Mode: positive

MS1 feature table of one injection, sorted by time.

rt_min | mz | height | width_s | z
3.47 | 100.513 | 7.1e0 | 12 | -
3.49 | 611.169 | 2.3e1 | 5 | -
3.49 | 113.022 | 3.0e0 | 5 | -
3.49 | 204.981 | 2.0e0 | 3 | -
3.51 | 159.970 | 8.1e0 | 3 | -
3.52 | 130.008 | 8.1e0 | 9 | -
3.52 | 102.088 | 5.9e0 | 9 | -
3.53 | 145.930 | 9.4e0 | 8 | -
3.53 | 259.109 | 5.8e0 | 5 | -
3.54 | 117.092 | 1.8e1 | 2 | -
3.54 | 100.509 | 9.1e0 | 9 | -
3.55 | 117.940 | 7.1e0 | 8 | -
3.56 | 127.077 | 1.4e1 | 2 | -
3.57 | 147.052 | 5.1e0 | 4 | -
3.57 | 139.962 | 3.6e0 | 3 | -
3.58 | 102.011 | 7.1e0 | 3 | -
3.58 | 143.959 | 5.1e0 | 5 | -
3.59 | 102.039 | 3.0e0 | 6 | -
3.59 | 581.919 | 4.1e0 | 3 | -
3.60 | 114.971 | 9.1e0 | 4 | -
3.60 | 548.134 | 2.0e0 | 5 | -
3.63 | 437.175 | 9.2e0 | 6 | -
3.63 | 147.970 | 2.0e0 | 5 | -
3.63 | 102.131 | 2.0e0 | 4 | -
3.64 | 145.935 | 1.0e1 | 4 | -
3.64 | 213.150 | 2.0e0 | 4 | -
3.65 | 727.211 | 1.7e1 | 4 | -
3.65 | 118.084 | 4.1e0 | 5 | -
3.66 | 100.510 | 8.0e0 | 5 | -
3.67 | 176.976 | 4.1e0 | 5 | -
3.70 | 160.968 | 3.0e0 | 6 | -
3.71 | 158.007 | 1.3e1 | 6 | -
3.72 | 185.987 | 5.1e0 | 7 | -
3.75 | 154.997 | 1.4e1 | 4 | -
3.75 | 112.017 | 1.4e1 | 7 | -
3.75 | 110.020 | 1.3e1 | 9 | -
3.76 | 111.993 | 1.6e1 | 5 | -
3.76 | 100.509 | 6.1e0 | 4 | -
3.76 | 117.937 | 5.1e0 | 5 | -
3.77 | 142.968 | 6.1e0 | 4 | -
3.78 | 583.356 | 3.3e1 | 4 | -
3.78 | 112.969 | 1.0e1 | 4 | -
3.79 | 614.154 | 3.4e1 | 5 | -
3.79 | 634.574 | 1.9e1 | 4 | -
3.81 | 102.017 | 8.4e0 | 7 | -
3.81 | 263.139 | 4.1e0 | 4 | -
3.81 | 599.111 | 1.3e1 | 3 | -
3.81 | 112.958 | 5.1e0 | 6 | -
3.84 | 159.972 | 7.6e0 | 4 | -
3.85 | 581.930 | 1.0e1 | 4 | -
3.86 | 111.022 | 3.0e1 | 39 | -
3.86 | 158.007 | 1.3e1 | 7 | -
3.86 | 605.121 | 7.1e0 | 4 | -
3.87 | 1183.231 | 1.7e1 | 4 | -
3.87 | 115.969 | 9.1e0 | 6 | -
3.88 | 186.958 | 2.8e1 | 8 | -
3.89 | 116.980 | 3.0e0 | 4 | -
3.92 | 102.012 | 7.1e0 | 3 | -
3.92 | 1274.232 | 2.2e1 | 2 | -
3.92 | 609.154 | 2.1e1 | 4 | -
3.92 | 627.153 | 1.2e1 | 4 | -
3.92 | 333.040 | 1.2e1 | 4 | -
3.92 | 570.333 | 3.0e0 | 5 | -
3.94 | 158.003 | 1.8e1 | 4 | -
3.95 | 111.984 | 1.4e1 | 13 | -
3.95 | 114.977 | 1.1e1 | 14 | -
3.96 | 729.203 | 6.1e0 | 3 | -
3.96 | 149.026 | 2.0e0 | 5 | -
3.97 | 758.183 | 6.1e0 | 4 | -
3.97 | 171.160 | 3.0e0 | 4 | -
3.97 | 186.961 | 3.1e1 | 13 | -
3.97 | 506.141 | 2.0e0 | 5 | -
3.98 | 159.963 | 1.0e1 | 5 | -
3.98 | 583.195 | 7.1e0 | 3 | -
3.98 | 111.519 | 6.1e0 | 4 | -
3.99 | 100.013 | 3.0e0 | 4 | -
3.99 | 187.957 | 3.0e0 | 5 | -
3.99 | 953.297 | 2.0e0 | 4 | -
3.99 | 617.063 | 2.0e0 | 3 | -
3.99 | 160.961 | 2.0e0 | 5 | -
4.01 | 110.019 | 1.0e1 | 5 | -
4.02 | 371.208 | 1.2e1 | 2 | -
4.02 | 112.019 | 9.1e0 | 3 | -
4.02 | 149.962 | 6.1e0 | 5 | -
4.03 | 102.089 | 7.8e0 | 5 | -
4.04 | 697.206 | 4.1e0 | 4 | -
4.04 | 182.993 | 4.1e0 | 8 | -
4.05 | 667.076 | 2.3e1 | 2 | -
4.05 | 659.101 | 2.2e1 | 4 | -
4.05 | 549.174 | 1.0e1 | 4 | -
4.05 | 139.029 | 3.0e0 | 8 | -
4.06 | 566.839 | 3.3e1 | 4 | -
4.07 | 581.159 | 1.8e1 | 6 | -
4.07 | 156.970 | 6.1e0 | 7 | -
4.07 | 138.977 | 3.0e0 | 4 | -
4.08 | 182.990 | 4.4e0 | 6 | -
4.08 | 112.013 | 1.0e1 | 5 | -
4.08 | 456.001 | 3.0e0 | 2 | -
4.10 | 612.153 | 1.4e1 | 5 | -
4.10 | 159.965 | 9.1e0 | 3 | -
